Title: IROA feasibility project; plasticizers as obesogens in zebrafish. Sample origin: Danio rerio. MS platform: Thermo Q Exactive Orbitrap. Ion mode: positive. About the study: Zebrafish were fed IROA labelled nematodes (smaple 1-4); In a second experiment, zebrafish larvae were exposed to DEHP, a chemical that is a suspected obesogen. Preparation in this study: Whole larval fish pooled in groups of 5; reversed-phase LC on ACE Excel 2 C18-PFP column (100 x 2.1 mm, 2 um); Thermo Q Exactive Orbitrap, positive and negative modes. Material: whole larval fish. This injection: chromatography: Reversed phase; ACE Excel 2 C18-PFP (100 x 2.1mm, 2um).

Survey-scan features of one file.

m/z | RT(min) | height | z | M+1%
90.521 | 6.67 | 9.4e4 | - | -
210.062 | 6.69 | 5.8e4 | - | -
299.082 | 6.70 | 1.8e5 | 2 | 25
233.092 | 6.71 | 1.2e5 | 1 | 12
243.126 | 6.71 | 8.9e4 | - | -
90.055 | 6.72 | 2.6e5 | - | -
250.093 | 6.72 | 5.2e4 | - | -
247.167 | 6.72 | 1.1e5 | 1 | 13
147.076 | 6.74 | 7.3e4 | - | -
100.076 | 6.74 | 5.7e4 | - | -
367.149 | 6.75 | 8.3e4 | 1 | 23
171.065 | 6.75 | 4.8e4 | - | -
189.076 | 6.75 | 4.7e4 | - | -
234.123 | 6.75 | 8.9e4 | 1 | 12
303.166 | 6.76 | 6.4e4 | 1 | 13
243.126 | 6.77 | 1.2e5 | - | -
233.092 | 6.78 | 1.5e5 | 1 | 13
156.966 | 6.78 | 6.4e4 | - | -
124.037 | 6.78 | 5.2e4 | - | -
393.086 | 6.79 | 7.4e4 | 1 | 19
186.149 | 6.80 | 5.4e4 | - | -
159.065 | 6.81 | 7.9e4 | - | -
90.504 | 6.81 | 7.8e4 | - | -
83.536 | 6.81 | 9.7e4 | - | -
83.037 | 6.81 | 7.3e4 | - | -
90.550 | 6.81 | 6.7e4 | - | -
248.124 | 6.82 | 3.0e5 | - | -
240.105 | 6.82 | 1.5e5 | 1 | 13
189.123 | 6.82 | 2.3e5 | 1 | 8
180.159 | 6.82 | 7.7e4 | - | -
152.128 | 6.82 | 5.6e4 | - | -
79.520 | 6.84 | 7.0e4 | - | -
215.655 | 6.84 | 5.7e4 | 2 | 23
165.112 | 6.85 | 8.6e4 | - | -
187.094 | 6.85 | 6.9e4 | - | -
274.140 | 6.86 | 1.5e5 | - | -
170.117 | 6.86 | 7.5e4 | - | -
195.993 | 6.86 | 5.1e4 | - | -
70.514 | 6.86 | 4.8e4 | - | -
266.121 | 6.86 | 7.4e4 | 1 | 18
77.999 | 6.86 | 7.2e4 | - | -
219.711 | 6.87 | 5.7e4 | - | -
228.133 | 6.87 | 8.6e4 | - | -
211.094 | 6.87 | 7.7e4 | - | -
220.116 | 6.87 | 4.7e4 | - | -
124.112 | 6.88 | 1.0e5 | 1 | 9
104.070 | 6.88 | 6.8e4 | - | -
224.110 | 6.89 | 1.0e5 | - | -
90.521 | 6.89 | 9.4e4 | - | -
232.128 | 6.89 | 2.2e5 | - | -
111.044 | 6.90 | 4.1e5 | 1 | 6
125.031 | 6.90 | 5.2e4 | - | -
122.528 | 6.90 | 4.9e4 | - | -
129.055 | 6.91 | 1.4e5 | 1 | 5
210.112 | 6.91 | 1.2e5 | 1 | 15
90.504 | 6.91 | 8.4e4 | - | -
239.048 | 6.92 | 1.2e5 | 1 | 10
237.084 | 6.93 | 1.0e5 | - | -
183.099 | 6.94 | 5.0e4 | - | -
143.106 | 6.95 | 5.4e4 | - | -
168.043 | 6.95 | 3.4e5 | 2 | 13
179.550 | 6.95 | 1.2e5 | 2 | 21
159.037 | 6.95 | 1.2e5 | 2 | 10
156.534 | 6.95 | 7.3e4 | - | -
240.109 | 6.95 | 5.1e4 | - | -
147.529 | 6.95 | 4.8e4 | - | -
276.048 | 6.96 | 4.8e4 | - | -
311.122 | 6.98 | 1.7e5 | 1 | 14
73.532 | 6.98 | 5.1e4 | - | -
176.972 | 6.99 | 1.5e5 | - | -
252.105 | 6.99 | 4.7e4 | - | -
260.124 | 6.99 | 9.3e4 | - | -
269.058 | 7.00 | 6.0e4 | - | -
181.072 | 7.00 | 5.3e4 | - | -
188.039 | 7.00 | 3.8e5 | 2 | 13
296.097 | 7.00 | 2.8e5 | 1 | 15
176.531 | 7.00 | 1.6e5 | 2 | 12
318.079 | 7.00 | 1.5e5 | 1 | 12
224.127 | 7.00 | 6.5e4 | 1 | 14
173.129 | 7.01 | 8.3e4 | - | -
83.037 | 7.01 | 7.6e4 | - | -
83.536 | 7.03 | 9.5e4 | - | -
168.065 | 7.03 | 8.3e4 | - | -
77.999 | 7.04 | 6.0e4 | - | -
89.507 | 7.04 | 1.7e5 | - | -
129.055 | 7.04 | 1.6e5 | - | -
111.044 | 7.04 | 1.4e5 | - | -
122.528 | 7.04 | 1.3e5 | - | -
134.037 | 7.04 | 1.3e5 | - | -
101.060 | 7.04 | 7.8e4 | - | -
147.065 | 7.04 | 4.9e4 | - | -
134.044 | 7.05 | 2.3e5 | - | -
178.123 | 7.06 | 2.9e5 | 1 | 13
284.205 | 7.07 | 2.1e5 | 1 | 13
139.052 | 7.07 | 1.3e5 | - | -
88.076 | 7.08 | 1.1e5 | - | -
83.536 | 7.08 | 1.0e5 | - | -
136.073 | 7.08 | 3.6e5 | 1 | 7
126.039 | 7.09 | 1.2e5 | - | -
208.133 | 7.09 | 1.1e5 | 1 | 15
114.531 | 7.09 | 7.8e4 | - | -
123.536 | 7.09 | 7.0e4 | - | -
223.107 | 7.10 | 6.4e4 | 1 | 18
269.058 | 7.12 | 7.0e4 | - | -
252.072 | 7.12 | 5.9e4 | - | -
90.503 | 7.14 | 8.7e4 | - | -
495.207 | 7.14 | 8.5e4 | 2 | 46
83.536 | 7.17 | 8.4e4 | - | -
119.013 | 7.17 | 5.9e4 | - | -
90.549 | 7.17 | 9.2e4 | - | -
184.096 | 7.18 | 2.3e5 | 1 | 9
100.510 | 7.19 | 1.6e5 | - | -
141.807 | 7.20 | 7.6e4 | 3 | 28
77.999 | 7.20 | 6.5e4 | - | -
96.526 | 7.20 | 5.7e4 | - | -
212.206 | 7.21 | 6.2e4 | - | -
97.029 | 7.21 | 5.1e4 | - | -
402.667 | 7.21 | 1.4e5 | 2 | 36
138.091 | 7.22 | 6.1e4 | - | -
83.536 | 7.22 | 8.9e4 | - | -
73.532 | 7.23 | 5.0e4 | - | -
861.352 | 7.23 | 4.7e4 | 1 | 50
431.178 | 7.23 | 3.5e5 | 2 | 46
300.436 | 7.23 | 1.5e5 | 3 | 40
158.081 | 7.23 | 8.0e4 | - | -
70.514 | 7.23 | 4.7e4 | - | -
181.083 | 7.24 | 1.2e5 | 1 | 8
450.150 | 7.24 | 6.4e4 | 2 | 36
77.999 | 7.24 | 6.0e4 | - | -
203.091 | 7.24 | 4.7e4 | - | -
141.091 | 7.24 | 9.8e4 | - | -
138.128 | 7.25 | 9.2e4 | 1 | 11
201.620 | 7.25 | 7.3e4 | - | -
83.536 | 7.26 | 8.6e4 | - | -
123.049 | 7.26 | 6.4e4 | - | -
152.947 | 7.27 | 4.8e4 | - | -
77.999 | 7.27 | 7.0e4 | - | -
90.548 | 7.28 | 8.8e4 | - | -
229.154 | 7.28 | 6.8e4 | - | -
173.030 | 7.28 | 5.8e4 | - | -
102.091 | 7.28 | 1.0e5 | - | -
438.183 | 7.28 | 6.6e4 | 2 | 40
90.507 | 7.28 | 5.2e4 | - | -
177.113 | 7.29 | 8.5e4 | 2 | 28
218.984 | 7.29 | 5.0e4 | - | -
154.990 | 7.31 | 9.4e4 | - | -
178.123 | 7.31 | 6.3e4 | 1 | 16
189.076 | 7.31 | 4.8e4 | - | -
238.415 | 7.31 | 2.7e5 | 3 | 38
675.280 | 7.31 | 1.5e5 | 1 | 36
357.117 | 7.31 | 1.3e5 | 2 | 44
94.521 | 7.32 | 4.7e4 | - | -
229.154 | 7.32 | 7.1e4 | - | -
305.156 | 7.33 | 3.2e5 | 1 | 14
283.174 | 7.33 | 3.1e5 | 1 | 12
161.064 | 7.33 | 9.5e4 | - | -
328.232 | 7.33 | 5.7e4 | - | -
83.038 | 7.33 | 5.7e4 | - | -
73.532 | 7.34 | 6.0e4 | - | -
223.093 | 7.34 | 2.1e5 | 1 | 11
90.521 | 7.34 | 1.1e5 | - | -
183.101 | 7.34 | 8.1e4 | - | -
246.169 | 7.34 | 5.0e4 | - | -
209.078 | 7.34 | 4.7e4 | - | -
89.507 | 7.35 | 2.0e5 | - | -
99.513 | 7.35 | 3.5e5 | - | -
186.019 | 7.36 | 5.2e4 | - | -
144.982 | 7.36 | 3.6e5 | - | -
345.152 | 7.36 | 1.3e5 | 2 | 30
225.109 | 7.36 | 8.2e4 | - | -
146.980 | 7.37 | 1.8e5 | - | -
103.032 | 7.37 | 5.8e4 | - | -
199.128 | 7.38 | 5.7e4 | 2 | 36
142.159 | 7.38 | 4.7e4 | - | -
139.123 | 7.38 | 7.1e4 | - | -
192.138 | 7.39 | 4.1e5 | 1 | 14
167.526 | 7.39 | 4.0e5 | 2 | 18
190.036 | 7.39 | 1.2e5 | 2 | 29
218.066 | 7.39 | 1.1e5 | - | -
219.075 | 7.39 | 1.1e5 | - | -
167.034 | 7.39 | 1.0e5 | - | -
174.516 | 7.39 | 7.7e4 | - | -
254.089 | 7.39 | 7.6e4 | - | -
629.138 | 7.39 | 7.5e4 | 1 | 31
155.526 | 7.39 | 5.5e4 | - | -
317.067 | 7.39 | 4.7e4 | - | -
613.171 | 7.39 | 3.6e5 | 1 | 34
591.191 | 7.39 | 3.5e5 | 1 | 31
341.155 | 7.39 | 3.2e5 | 1 | 17
232.154 | 7.39 | 3.1e5 | 1 | 11
334.054 | 7.39 | 2.9e5 | 1 | 15
462.618 | 7.39 | 2.4e5 | 2 | 43
180.051 | 7.39 | 2.3e5 | 2 | 29
194.067 | 7.39 | 1.1e5 | - | -
323.057 | 7.39 | 8.9e4 | 2 | 25
189.056 | 7.39 | 7.6e4 | - | -
340.062 | 7.39 | 7.6e4 | - | -
216.515 | 7.39 | 7.4e4 | - | -
208.082 | 7.39 | 7.1e4 | - | -
610.165 | 7.39 | 6.9e4 | 2 | 50
108.518 | 7.39 | 6.9e4 | - | -
201.620 | 7.39 | 6.5e4 | - | -
307.084 | 7.39 | 5.8e4 | - | -
435.158 | 7.39 | 4.9e4 | - | -
111.541 | 7.40 | 1.5e5 | - | -
108.536 | 7.40 | 1.1e5 | - | -
137.516 | 7.40 | 7.2e4 | - | -
199.041 | 7.40 | 7.2e4 | - | -
292.544 | 7.40 | 5.2e4 | - | -
97.029 | 7.40 | 4.9e4 | - | -
113.036 | 7.40 | 4.7e4 | - | -
181.050 | 7.40 | 4.7e4 | - | -
302.194 | 7.41 | 1.3e5 | - | -
222.148 | 7.41 | 9.6e4 | 1 | 16
301.119 | 7.41 | 7.6e4 | - | -
198.120 | 7.41 | 5.0e4 | 2 | 33
90.504 | 7.43 | 8.6e4 | - | -
280.103 | 7.43 | 6.7e4 | - | -
90.550 | 7.44 | 8.6e4 | - | -
314.179 | 7.45 | 5.1e4 | - | -
113.096 | 7.45 | 5.1e4 | - | -
319.136 | 7.45 | 4.8e4 | - | -
83.037 | 7.46 | 6.4e4 | - | -
90.507 | 7.46 | 5.3e4 | - | -
89.507 | 7.48 | 1.9e5 | - | -
337.150 | 7.48 | 5.2e4 | - | -
83.037 | 7.48 | 6.7e4 | - | -
83.517 | 7.48 | 5.5e4 | - | -
223.107 | 7.49 | 3.8e5 | 1 | 11
385.172 | 7.49 | 6.5e4 | - | -
222.076 | 7.49 | 5.3e4 | - | -
299.146 | 7.50 | 5.1e4 | - | -
83.037 | 7.50 | 6.5e4 | - | -
136.112 | 7.50 | 4.7e4 | - | -
102.006 | 7.51 | 5.2e4 | - | -
90.521 | 7.51 | 1.1e5 | - | -
170.081 | 7.51 | 5.3e4 | - | -
218.984 | 7.52 | 5.0e4 | - | -
90.548 | 7.52 | 9.8e4 | - | -
197.078 | 7.52 | 8.0e4 | - | -
83.536 | 7.52 | 8.0e4 | - | -
152.947 | 7.52 | 4.9e4 | - | -
102.060 | 7.52 | 4.8e4 | - | -
91.524 | 7.53 | 1.1e5 | - | -
109.522 | 7.53 | 5.8e4 | - | -
344.226 | 7.54 | 4.2e5 | 1 | 15
156.042 | 7.54 | 2.9e5 | 1 | 7
349.183 | 7.54 | 1.3e5 | 1 | 17
99.014 | 7.54 | 1.2e5 | - | -
327.200 | 7.54 | 1.1e5 | 1 | 16
125.059 | 7.54 | 5.8e4 | - | -
239.125 | 7.54 | 5.4e4 | - | -
90.507 | 7.54 | 4.9e4 | - | -
171.065 | 7.54 | 9.1e4 | - | -
244.128 | 7.54 | 8.5e4 | - | -
159.065 | 7.54 | 7.0e4 | - | -
228.133 | 7.56 | 1.8e5 | - | -
220.116 | 7.56 | 9.8e4 | 1 | 14
132.102 | 7.56 | 7.9e4 | - | -
90.548 | 7.56 | 9.7e4 | - | -
116.107 | 7.56 | 5.4e4 | - | -
313.162 | 7.56 | 4.8e4 | - | -
102.061 | 7.56 | 4.7e4 | - | -
194.175 | 7.57 | 1.4e5 | - | -
196.037 | 7.57 | 1.3e5 | 2 | 13
187.031 | 7.57 | 7.2e4 | - | -
316.065 | 7.57 | 6.3e4 | - | -
90.503 | 7.58 | 1.0e5 | - | -
207.545 | 7.58 | 8.0e4 | - | -
131.106 | 7.58 | 1.3e5 | 1 | 9
117.091 | 7.58 | 1.1e5 | - | -
166.144 | 7.58 | 8.3e4 | - | -
215.125 | 7.58 | 8.3e4 | - | -
96.526 | 7.58 | 5.1e4 | - | -
224.091 | 7.59 | 1.1e5 | 1 | 13
243.182 | 7.59 | 5.1e4 | 2 | 45
74.060 | 7.59 | 1.5e5 | - | -
123.554 | 7.59 | 7.1e4 | - | -
187.126 | 7.59 | 6.9e4 | - | -
103.032 | 7.59 | 6.0e4 | - | -
230.150 | 7.59 | 4.9e4 | - | -
82.022 | 7.60 | 1.6e5 | - | -
73.065 | 7.60 | 1.2e5 | - | -
186.019 | 7.60 | 5.4e4 | - | -
169.086 | 7.61 | 3.4e5 | 1 | 11
89.507 | 7.61 | 1.8e5 | - | -
111.522 | 7.61 | 5.0e4 | - | -
154.052 | 7.61 | 4.9e4 | - | -
209.078 | 7.61 | 1.4e5 | 1 | 12
204.122 | 7.61 | 7.2e4 | 1 | 14
83.536 | 7.63 | 9.2e4 | - | -
264.141 | 7.63 | 7.2e4 | 1 | 21
195.099 | 7.63 | 5.4e4 | - | -
95.044 | 7.64 | 9.2e4 | - | -
313.162 | 7.64 | 1.4e5 | - | -
225.108 | 7.64 | 6.4e4 | - | -
81.014 | 7.64 | 5.1e4 | - | -
84.057 | 7.65 | 5.4e4 | - | -
207.803 | 7.65 | 5.1e4 | - | -
246.072 | 7.65 | 3.0e5 | - | -
89.507 | 7.65 | 2.4e5 | - | -
193.100 | 7.65 | 2.1e5 | - | -
144.048 | 7.65 | 1.2e5 | - | -
164.561 | 7.65 | 1.0e5 | - | -
229.092 | 7.65 | 8.2e4 | - | -
134.093 | 7.65 | 4.1e5 | - | -
148.057 | 7.65 | 2.0e5 | - | -
108.536 | 7.65 | 1.8e5 | - | -
146.091 | 7.65 | 1.7e5 | - | -
292.067 | 7.65 | 1.7e5 | - | -
422.237 | 7.65 | 1.6e5 | - | -
224.111 | 7.65 | 1.4e5 | - | -
252.078 | 7.65 | 1.1e5 | - | -
215.802 | 7.65 | 1.1e5 | - | -
79.520 | 7.65 | 1.0e5 | - | -
168.093 | 7.65 | 8.6e4 | - | -
173.079 | 7.65 | 8.4e4 | - | -
76.030 | 7.66 | 3.4e5 | - | -
415.224 | 7.66 | 3.1e5 | 1 | 33
119.071 | 7.66 | 3.1e5 | - | -
300.086 | 7.66 | 3.1e5 | - | -
153.105 | 7.66 | 3.0e5 | - | -
147.099 | 7.66 | 2.4e5 | - | -
117.056 | 7.66 | 2.3e5 | - | -
197.102 | 7.66 | 1.9e5 | - | -
130.065 | 7.66 | 1.7e5 | - | -
138.091 | 7.66 | 1.4e5 | - | -
119.090 | 7.66 | 1.4e5 | - | -
235.106 | 7.66 | 1.1e5 | - | -
113.036 | 7.66 | 8.8e4 | - | -
144.081 | 7.66 | 4.7e4 | - | -
232.130 | 7.66 | 2.9e5 | - | -
420.224 | 7.66 | 2.7e5 | 1 | 32
153.054 | 7.66 | 2.5e5 | - | -
181.097 | 7.66 | 2.2e5 | - | -
200.103 | 7.66 | 2.0e5 | - | -
412.206 | 7.66 | 1.9e5 | - | -
260.098 | 7.66 | 1.8e5 | - | -
124.083 | 7.66 | 1.8e5 | - | -
75.030 | 7.66 | 1.6e5 | - | -
453.242 | 7.66 | 1.2e5 | - | -
445.223 | 7.66 | 1.2e5 | - | -
211.117 | 7.66 | 1.1e5 | - | -
152.099 | 7.66 | 1.0e5 | - | -
395.410 | 7.66 | 9.9e4 | - | -
243.053 | 7.66 | 9.4e4 | - | -
163.095 | 7.66 | 2.9e5 | - | -
430.259 | 7.66 | 2.4e5 | - | -
168.571 | 7.66 | 2.3e5 | - | -
159.092 | 7.66 | 1.6e5 | - | -
268.127 | 7.66 | 1.5e5 | - | -
146.060 | 7.66 | 1.4e5 | - | -
248.123 | 7.66 | 1.3e5 | - | -
168.121 | 7.66 | 1.1e5 | - | -
118.065 | 7.66 | 1.0e5 | - | -
100.529 | 7.66 | 9.9e4 | - | -
183.140 | 7.66 | 8.0e4 | - | -
461.188 | 7.66 | 7.9e4 | - | -
240.107 | 7.66 | 7.5e4 | - | -
111.541 | 7.67 | 2.9e5 | - | -
154.087 | 7.67 | 1.0e5 | - | -
193.143 | 7.67 | 8.1e4 | - | -
469.206 | 7.67 | 7.7e4 | - | -
160.076 | 7.67 | 6.5e4 | - | -
70.514 | 7.67 | 6.4e4 | - | -
217.096 | 7.67 | 2.4e5 | - | -
227.129 | 7.67 | 2.4e5 | - | -
126.990 | 7.67 | 1.1e5 | - | -
91.542 | 7.67 | 6.3e4 | - | -
185.121 | 7.67 | 4.9e4 | - | -
130.966 | 7.67 | 3.3e5 | - | -
97.028 | 7.67 | 6.1e4 | - | -
109.515 | 7.67 | 5.1e4 | - | -
244.129 | 7.68 | 5.7e4 | - | -
100.029 | 7.68 | 1.8e5 | - | -
85.076 | 7.68 | 9.0e4 | - | -
299.146 | 7.68 | 8.1e4 | - | -
108.517 | 7.68 | 5.5e4 | - | -
74.060 | 7.69 | 1.7e5 | - | -
331.159 | 7.69 | 8.9e4 | - | -
323.143 | 7.69 | 4.9e4 | - | -
257.147 | 7.69 | 6.0e4 | - | -
156.042 | 7.69 | 2.8e5 | - | -
281.135 | 7.69 | 8.8e4 | - | -
172.102 | 7.69 | 4.9e4 | - | -
83.037 | 7.70 | 7.3e4 | - | -
102.060 | 7.70 | 4.9e4 | - | -
388.252 | 7.71 | 2.8e5 | 1 | 18
124.076 | 7.71 | 2.3e5 | 1 | 7
393.207 | 7.71 | 7.7e4 | 1 | 18
119.001 | 7.71 | 6.9e4 | - | -
159.970 | 7.71 | 5.6e4 | - | -
102.006 | 7.71 | 5.3e4 | - | -
272.159 | 7.72 | 1.5e5 | - | -
264.142 | 7.72 | 1.2e5 | 1 | 22
371.226 | 7.72 | 6.7e4 | 1 | 22
83.517 | 7.72 | 6.0e4 | - | -
215.125 | 7.72 | 8.5e4 | - | -
77.999 | 7.72 | 6.6e4 | - | -
83.037 | 7.72 | 6.5e4 | - | -
